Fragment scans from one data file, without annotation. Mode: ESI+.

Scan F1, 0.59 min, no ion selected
strong (>30%): 774.0000 531.8000

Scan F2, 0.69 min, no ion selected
strong (>30%): 897.8000 899.4000 872.8000 875.4000 896.2000 896.8000 897.0000 902.0000 903.0000 911.4000 914.6000 923.2000 926.2000 927.0000 932.2000

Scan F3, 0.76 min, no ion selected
strong (>30%): 513.0000 509.0000 516.2000 523.2000

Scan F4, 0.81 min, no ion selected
strong (>30%): 765.4000 770.8000 772.4000 779.2000 780.0000 781.0000 781.2000 784.0000

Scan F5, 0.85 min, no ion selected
strong (>30%): 698.8000 687.0000 689.0000 699.6000 720.8000 722.0000

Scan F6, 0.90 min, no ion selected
strong (>30%): 790.4000

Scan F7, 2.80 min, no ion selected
strong (>30%): 718.8000 760.8000

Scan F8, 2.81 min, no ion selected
strong (>30%): 481.4000

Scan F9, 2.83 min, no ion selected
strong (>30%): 541.8000

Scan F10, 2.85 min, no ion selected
strong (>30%): 655.8000
medium (5-30%): 741.8000

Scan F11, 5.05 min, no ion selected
strong (>30%): 557.0000
medium (5-30%): 541.0000

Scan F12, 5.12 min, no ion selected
strong (>30%): 591.4000

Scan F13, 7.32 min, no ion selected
strong (>30%): 534.6000

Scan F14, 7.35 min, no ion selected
strong (>30%): 613.8000

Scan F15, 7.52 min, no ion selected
strong (>30%): 669.6000

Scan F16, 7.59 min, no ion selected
strong (>30%): 842.0000

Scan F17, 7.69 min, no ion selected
strong (>30%): 545.2000

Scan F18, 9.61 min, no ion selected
strong (>30%): 779.2000

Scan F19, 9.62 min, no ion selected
strong (>30%): 689.4000

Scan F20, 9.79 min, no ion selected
strong (>30%): 890.6000

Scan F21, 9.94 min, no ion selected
strong (>30%): 612.4000

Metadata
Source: Homo sapiens
MS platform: ABI Sciex 4000 QTrap
Run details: material: cultured cells; dose: 50 uM; time: 24 hours; setting: in vitro culture; strain: MM.1S; method: direct infusion, QTrap 4000, MPIS; treatment: vehicle (DMSO)
Title: MM.1S Myeloma tumor cells and tumors made by subcutaneously injecting 1M Luc+/GFP+ MM.1S cells treated with 50 μM BMS309403 and Vehicle (PBS with a matched concentration of 5% DMSO)
